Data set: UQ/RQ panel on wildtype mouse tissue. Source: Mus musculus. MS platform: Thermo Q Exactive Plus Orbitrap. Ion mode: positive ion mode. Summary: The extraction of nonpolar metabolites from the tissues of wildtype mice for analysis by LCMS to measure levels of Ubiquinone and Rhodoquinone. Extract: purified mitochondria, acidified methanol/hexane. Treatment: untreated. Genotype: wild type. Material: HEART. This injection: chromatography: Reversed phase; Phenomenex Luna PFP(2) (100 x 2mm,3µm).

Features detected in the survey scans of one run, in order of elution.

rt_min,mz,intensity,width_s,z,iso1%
5.03,825.674,3.3e4,8,-,-
5.03,990.737,2.8e4,5,1,77
5.03,820.734,2.7e4,9,1,66
5.03,734.708,2.5e4,3,-,-
5.03,868.725,2.5e4,9,-,-
5.03,855.699,2.4e4,5,-,-
5.03,785.671,2.2e4,7,-,-
5.03,754.655,2.2e4,14,-,-
5.04,745.594,5.8e4,6,-,-
5.04,756.652,3.4e4,17,-,-
5.04,794.704,3.3e4,7,-,-
5.04,708.654,3.1e4,15,-,-
5.04,748.549,3.0e4,18,-,-
5.04,645.491,2.7e4,12,-,-
5.04,841.691,2.6e4,7,-,-
5.04,907.658,2.6e4,11,-,-
5.04,800.685,2.4e4,9,1,64
5.04,894.730,2.3e4,6,-,-
5.04,915.721,2.3e4,11,-,-
5.04,816.645,2.1e4,7,-,-
5.04,956.758,2.0e4,16,-,-
5.04,861.629,1.8e4,4,-,-
5.04,985.781,1.6e4,9,-,-
5.04,971.765,1.6e4,4,-,-
5.04,679.653,1.6e4,4,-,-
5.05,771.612,5.5e4,4,-,-
5.05,793.697,3.6e4,3,-,-
5.05,902.693,3.4e4,21,-,-
5.05,656.522,3.4e4,6,-,-
5.05,835.582,3.1e4,20,-,-
5.05,842.682,2.5e4,7,-,-
5.05,856.693,2.5e4,7,-,-
5.05,806.742,2.5e4,9,-,-
5.05,811.700,2.1e4,22,-,-
5.05,669.628,2.0e4,6,-,-
5.05,848.775,1.7e4,6,-,-
5.05,864.771,1.6e4,18,-,-
5.05,727.458,1.5e4,5,-,-
5.06,854.701,2.9e4,6,-,-
5.06,870.712,2.5e4,7,-,-
5.06,836.727,2.5e4,4,-,-
5.06,810.702,2.3e4,15,-,-
5.06,720.676,2.2e4,6,-,-
5.06,834.224,2.0e4,7,-,-
5.06,905.773,1.5e4,4,-,-
5.06,646.610,1.4e4,13,-,-
5.07,930.776,3.4e4,5,-,-
5.07,734.698,2.5e4,5,-,-
5.07,855.178,2.0e4,5,-,-
5.07,810.711,1.9e4,20,-,-
5.08,732.676,4.1e4,6,1,62
5.08,909.706,3.8e4,12,-,-
5.08,633.618,3.8e4,10,-,-
5.08,755.673,2.7e4,7,-,-
5.08,920.690,2.3e4,5,-,-
5.08,661.494,2.0e4,10,-,-
5.08,963.800,1.9e4,4,-,-
5.08,835.226,1.9e4,4,1,68
5.08,767.531,1.8e4,8,-,-
5.09,904.761,3.4e4,5,-,-
5.09,936.748,2.9e4,9,-,-
5.09,667.522,2.6e4,6,-,-
5.09,746.563,2.3e4,28,-,-
5.09,724.671,2.3e4,7,-,-
5.09,832.733,1.7e4,3,-,-
5.09,949.717,1.5e4,3,-,-
5.10,883.701,4.8e4,10,1,70
5.10,903.710,2.7e4,19,-,-
5.10,884.198,2.4e4,4,-,-
5.10,777.584,2.4e4,24,-,-
5.10,790.739,2.3e4,6,-,-
5.10,962.779,2.2e4,15,-,-
5.10,715.614,1.9e4,4,-,-
5.10,811.553,1.9e4,11,-,-
5.10,693.455,1.6e4,4,-,-
5.10,953.767,1.4e4,9,-,-
5.10,733.544,1.4e4,5,-,-
5.11,770.655,5.8e4,4,-,-
5.11,771.656,5.1e4,4,-,-
5.11,775.600,4.7e4,3,-,-
5.11,817.471,4.7e4,6,-,-
5.11,913.730,3.7e4,7,-,-
5.11,792.577,3.4e4,17,-,-
5.11,836.574,2.6e4,23,-,-
5.11,796.678,2.6e4,9,-,-
5.11,813.705,2.4e4,7,-,-
5.11,657.585,2.3e4,6,-,-
5.11,945.729,2.3e4,18,-,-
5.11,676.654,2.2e4,6,-,-
5.11,705.505,2.1e4,4,-,-
5.11,862.643,1.6e4,6,-,-
5.11,783.680,1.6e4,6,-,-
5.11,844.701,1.6e4,5,-,-
5.11,773.661,1.6e4,6,-,-
5.11,711.634,1.4e4,9,-,-
5.12,786.642,2.7e4,6,-,-
5.12,683.631,1.9e4,12,-,-
5.13,644.600,5.9e4,6,1,46
5.13,743.635,2.7e4,6,-,-
5.13,946.722,2.4e4,7,-,-
5.13,913.218,2.0e4,7,-,-
5.13,936.727,1.7e4,3,-,-
5.13,850.765,1.7e4,8,-,-
5.13,824.712,1.6e4,5,-,-
5.14,833.580,2.2e4,4,-,-
5.14,665.657,1.6e4,4,-,-
5.14,709.642,1.4e4,6,-,-
5.15,912.727,4.2e4,4,-,-
5.15,780.703,2.2e4,7,-,-
5.15,645.502,2.2e4,4,-,-
5.15,856.709,1.7e4,4,-,-
5.16,928.742,4.5e4,6,-,-
5.16,688.644,4.4e4,4,1,67
5.16,929.749,4.3e4,9,-,-
5.16,939.774,2.7e4,7,-,-
5.16,858.681,2.3e4,11,-,-
5.16,900.750,2.2e4,11,-,-
5.16,752.701,1.8e4,22,-,-
5.16,601.571,1.8e4,6,-,-
5.16,889.683,1.6e4,4,-,-
5.16,781.413,1.5e4,3,1,69
5.16,830.666,1.4e4,9,-,-
5.17,744.587,6.2e4,5,-,-
5.17,668.629,5.5e4,12,-,-
5.17,916.706,4.2e4,10,1,83
5.17,915.702,3.9e4,5,-,-
5.17,669.538,3.7e4,4,-,-
5.17,749.548,3.4e4,4,-,-
5.17,748.544,2.4e4,6,-,-
5.17,946.709,2.1e4,4,-,-
5.17,901.719,2.0e4,17,-,-
5.17,931.724,1.9e4,4,-,-
5.18,641.587,4.6e4,10,1,28
5.18,911.734,3.8e4,14,-,-
5.18,910.743,3.6e4,10,-,-
5.18,755.682,3.1e4,7,-,-
5.18,841.701,3.0e4,14,1,70
5.18,643.612,2.5e4,6,-,-
5.18,886.748,2.5e4,4,-,-
5.18,973.736,2.5e4,4,-,-
5.18,942.240,2.1e4,8,2,140
5.18,601.467,2.1e4,15,-,-
5.18,711.640,1.8e4,11,-,-
5.18,713.443,1.8e4,4,-,-
5.18,954.772,1.8e4,15,-,-
5.19,914.780,4.6e4,7,-,-
5.19,930.739,2.9e4,11,-,-
5.19,871.722,2.7e4,12,-,-
5.19,669.641,2.6e4,5,-,-
5.19,945.734,2.5e4,4,-,-
5.19,676.663,2.3e4,7,1,66
5.19,816.648,2.2e4,7,-,-
5.19,707.670,2.1e4,23,-,-
5.19,924.770,1.9e4,14,-,-
5.19,812.701,1.6e4,3,-,-
5.19,958.763,1.5e4,5,-,-
5.19,679.682,1.5e4,7,-,-
5.20,919.724,5.0e4,10,-,-
5.20,941.738,4.9e4,11,1,60
5.20,940.744,4.1e4,4,-,-
5.20,879.756,3.8e4,5,1,72
5.20,888.776,3.8e4,4,-,-
5.20,853.737,3.8e4,7,1,82
5.20,909.692,3.1e4,24,-,-
5.20,750.720,2.8e4,21,-,-
5.20,806.756,2.7e4,17,-,-
5.20,971.756,2.7e4,4,-,-
5.20,746.702,2.6e4,3,-,-
5.20,933.678,2.4e4,4,-,-
5.20,934.705,1.8e4,6,-,-
5.20,882.740,1.6e4,8,-,-
5.20,957.766,1.5e4,11,-,-
5.21,827.713,3.0e4,5,-,-
5.21,920.708,2.9e4,7,-,-
5.21,692.671,2.5e4,7,-,-
5.21,836.741,2.3e4,15,1,58
5.21,659.609,2.3e4,20,-,-
5.21,848.787,2.2e4,26,-,-
5.21,999.748,1.7e4,3,-,-
5.21,714.649,1.7e4,10,-,-
5.21,889.765,1.5e4,4,-,-
5.22,976.754,1.9e4,9,-,-
5.22,645.494,1.9e4,6,-,-
5.22,826.681,1.9e4,6,-,-
5.22,738.556,1.8e4,6,-,-
5.22,715.648,1.5e4,8,-,-
5.22,663.639,1.4e4,7,-,-
5.23,738.672,2.9e4,16,1,61
5.23,835.571,2.6e4,9,-,-
5.23,694.653,2.4e4,14,-,-
5.23,753.507,2.4e4,4,-,-
5.23,960.752,2.2e4,11,1,52
5.23,971.260,2.2e4,5,-,-
5.23,932.798,2.0e4,2,-,-
5.23,854.564,1.7e4,4,-,-
5.23,733.538,1.5e4,6,-,-
5.23,753.689,1.5e4,2,-,-
5.23,764.552,1.4e4,36,-,-
5.23,629.598,1.4e4,12,-,-
5.24,906.803,2.9e4,11,-,-
5.24,937.751,2.7e4,6,-,-
5.24,754.661,2.4e4,11,-,-
5.24,818.473,2.2e4,5,-,-
5.24,891.697,2.1e4,4,-,-
5.24,879.609,1.9e4,25,-,-
5.24,789.618,1.8e4,6,-,-
5.24,855.736,1.8e4,6,-,-
5.24,962.767,1.6e4,10,-,-
5.24,960.742,1.6e4,5,1,72
5.24,615.480,1.5e4,12,-,-
5.24,956.770,1.4e4,4,-,-
5.25,817.459,4.2e4,9,-,-
5.25,796.530,2.7e4,8,-,-
5.25,813.697,2.2e4,12,-,-
5.25,800.656,2.1e4,6,-,-
5.25,646.620,1.9e4,4,-,-
5.25,801.682,1.7e4,6,-,-
5.25,965.699,1.6e4,2,-,-
5.25,844.686,1.6e4,6,-,-
5.27,624.632,5.7e4,9,1,45
5.27,769.682,3.1e4,9,-,-
5.27,916.733,3.1e4,3,-,-
5.27,812.707,3.0e4,5,1,77
5.27,794.714,2.8e4,6,-,-
5.27,708.669,2.7e4,12,-,-
5.27,838.723,2.2e4,4,1,79
5.27,784.696,2.1e4,6,-,-
5.27,733.548,1.7e4,15,-,-
5.27,780.704,1.7e4,8,-,-
5.27,657.597,1.7e4,7,-,-
5.27,964.716,1.7e4,8,-,-
5.27,785.676,1.6e4,9,-,-
5.27,660.617,1.5e4,7,-,-
5.28,947.715,3.6e4,4,1,61
5.28,713.645,3.2e4,15,-,-
5.28,732.536,2.7e4,11,-,-
5.28,661.502,1.7e4,3,-,-
5.29,644.618,5.6e4,6,1,52
5.29,972.780,2.9e4,5,-,-
5.29,773.625,2.9e4,4,-,-
5.29,914.764,2.3e4,4,-,-
5.29,838.739,2.1e4,11,1,76
5.29,691.661,2.1e4,10,-,-
5.29,659.617,2.0e4,7,-,-
5.29,901.746,1.9e4,6,-,-
5.29,796.697,1.7e4,7,-,-
5.29,671.600,1.5e4,6,-,-
5.30,786.691,3.1e4,6,-,-
5.30,658.609,2.8e4,7,-,-
5.30,795.704,2.3e4,2,-,-
5.30,682.655,1.7e4,12,-,-
5.30,798.709,1.7e4,5,-,-
5.31,656.618,3.3e4,6,-,-
5.31,755.679,2.7e4,7,-,-
5.31,778.735,2.4e4,8,-,-
5.31,848.279,2.2e4,4,1,86
5.31,932.795,2.0e4,4,-,-
5.31,977.735,1.7e4,4,-,-
5.31,735.697,1.6e4,9,-,-
5.31,903.702,1.6e4,6,-,-
5.31,715.665,1.5e4,6,-,-
5.32,678.678,4.5e4,17,1,54
5.32,702.660,2.9e4,6,1,70
5.32,843.694,2.6e4,5,-,-
5.32,936.728,2.4e4,13,-,-
5.32,929.718,1.7e4,6,-,-
5.33,940.286,3.6e4,4,1,42
5.33,938.288,3.4e4,5,-,-
5.33,939.294,3.3e4,4,-,-
5.33,611.617,3.2e4,12,-,-
5.33,885.720,2.7e4,15,-,-
5.33,947.732,2.5e4,6,-,-
5.33,854.582,2.3e4,27,-,-
5.33,776.575,2.3e4,23,-,-
5.33,887.744,2.1e4,9,-,-
5.33,706.693,1.8e4,4,-,-
5.33,762.699,1.7e4,14,-,-
5.33,881.770,1.7e4,13,-,-
5.33,955.753,1.7e4,14,-,-
5.33,782.693,1.6e4,6,-,-
5.33,662.637,1.5e4,18,-,-
5.33,741.657,1.4e4,12,-,-
5.34,817.461,6.0e4,52,-,-
5.34,621.444,4.8e4,276,-,-
5.34,680.655,4.4e4,15,-,-
5.34,720.690,4.1e4,9,-,-
5.34,999.745,3.8e4,4,-,-
5.34,753.513,2.9e4,14,-,-
5.34,937.731,2.5e4,18,-,-
5.34,858.663,2.4e4,10,-,-
5.34,822.743,2.4e4,32,-,-
5.34,783.706,2.3e4,12,-,-
5.34,739.662,2.1e4,13,-,-
5.34,689.526,2.0e4,21,-,-
5.34,722.693,1.9e4,9,-,-
5.34,797.709,1.9e4,4,-,-
5.34,612.513,1.7e4,6,-,-
5.34,878.788,1.7e4,7,-,-
5.34,622.439,1.5e4,15,-,-
5.34,797.538,1.5e4,23,-,-
5.34,779.726,1.5e4,7,-,-
5.34,820.601,1.4e4,15,-,-
5.34,874.764,1.4e4,17,-,-
5.35,814.669,3.6e4,6,-,-
5.35,798.691,3.0e4,8,-,-
5.35,751.524,2.7e4,32,-,-
5.35,734.701,2.6e4,17,-,-
5.35,766.702,2.0e4,21,-,-
5.35,803.620,1.9e4,6,-,-
5.35,819.609,1.8e4,7,-,-
5.35,758.570,1.8e4,54,-,-
5.35,808.732,1.8e4,6,-,-
5.35,749.709,1.6e4,13,-,-
5.35,804.611,1.6e4,8,-,-
5.35,781.704,1.6e4,20,-,-
5.36,707.132,6.1e4,4,1,43
5.36,725.653,1.9e4,7,-,-
5.36,661.633,1.7e4,10,-,-
5.36,874.783,1.5e4,11,-,-
5.37,644.497,5.1e4,290,-,-
5.37,946.732,2.5e4,3,-,-
5.37,605.409,2.3e4,38,-,-
5.37,900.750,2.2e4,5,-,-
5.37,780.715,2.0e4,9,-,-
5.37,693.452,1.9e4,6,-,-
5.37,721.686,1.7e4,15,-,-
5.37,681.669,1.6e4,10,-,-
5.37,824.731,1.5e4,12,-,-
5.37,746.688,1.5e4,18,-,-
5.37,859.689,1.5e4,11,-,-
5.37,804.732,1.4e4,28,-,-
5.37,697.656,1.4e4,9,-,-
5.38,632.540,3.9e4,5,-,-
5.38,826.707,1.5e4,8,-,-
5.39,921.739,5.3e4,21,-,-
5.39,761.584,3.1e4,6,-,-
5.39,866.709,2.7e4,3,-,-
5.39,923.771,2.6e4,4,-,-
5.39,661.497,2.2e4,10,-,-
5.39,713.441,2.1e4,5,1,54
5.39,899.747,2.0e4,9,-,-
5.39,699.406,1.7e4,39,-,-
5.39,865.678,1.5e4,4,-,-
5.40,952.715,5.7e4,4,1,58
5.40,729.562,3.5e4,3,-,-
5.40,796.653,3.0e4,2,-,-
5.40,885.707,3.0e4,9,-,-
5.40,935.700,2.6e4,14,-,-
5.40,978.722,2.4e4,7,1,76
5.40,850.772,2.1e4,16,-,-
5.40,818.459,2.1e4,5,-,-
5.40,767.535,2.1e4,10,-,-
5.40,787.637,2.1e4,4,-,-
5.40,860.749,1.9e4,4,-,-
5.40,927.759,1.8e4,3,-,-
5.40,876.799,1.6e4,29,-,-
5.41,695.442,4.8e4,3,-,-
5.41,892.704,4.7e4,7,-,-
5.41,667.702,3.9e4,10,-,-
5.41,843.706,3.3e4,7,1,55
5.41,884.714,2.0e4,11,-,-
5.41,673.525,1.9e4,35,-,-
5.41,757.667,1.6e4,7,-,-
5.41,902.694,1.5e4,26,-,-
5.41,948.734,1.5e4,9,-,-
5.41,624.609,1.5e4,5,-,-
5.42,623.385,6.1e4,4,1,43
5.42,891.687,5.5e4,6,-,-
5.42,886.751,5.1e4,9,1,72
5.42,943.779,4.1e4,4,-,-
5.42,940.807,3.6e4,6,-,-
5.42,922.754,3.2e4,12,-,-
5.42,710.510,3.0e4,10,-,-
5.42,911.712,2.8e4,36,-,-
5.42,963.681,2.5e4,5,-,-
5.42,856.766,2.5e4,5,-,-
5.42,907.654,2.1e4,19,-,-
5.42,762.566,2.1e4,5,-,-
5.42,915.796,2.0e4,4,-,-
5.42,790.584,2.0e4,54,-,-
5.42,933.686,2.0e4,7,-,-
5.42,820.752,1.9e4,10,-,-
5.42,749.549,1.8e4,15,-,-
5.42,834.748,1.8e4,5,-,-
5.42,782.706,1.7e4,4,-,-
5.42,674.510,1.7e4,36,-,-
5.42,777.577,1.7e4,9,-,-
5.42,776.734,1.6e4,17,-,-
5.42,741.668,1.5e4,4,-,-
5.42,728.601,1.4e4,3,-,-
5.43,898.762,2.5e4,18,-,-
5.43,947.716,2.3e4,4,-,-
5.43,661.643,1.7e4,14,-,-
5.44,658.634,3.3e4,4,-,-
5.44,778.736,1.9e4,23,-,-
5.44,806.579,1.5e4,14,-,-
5.45,916.811,3.3e4,7,-,-
5.45,881.783,3.2e4,10,-,-
5.45,862.771,3.2e4,15,1,58
5.45,864.786,3.0e4,16,-,-
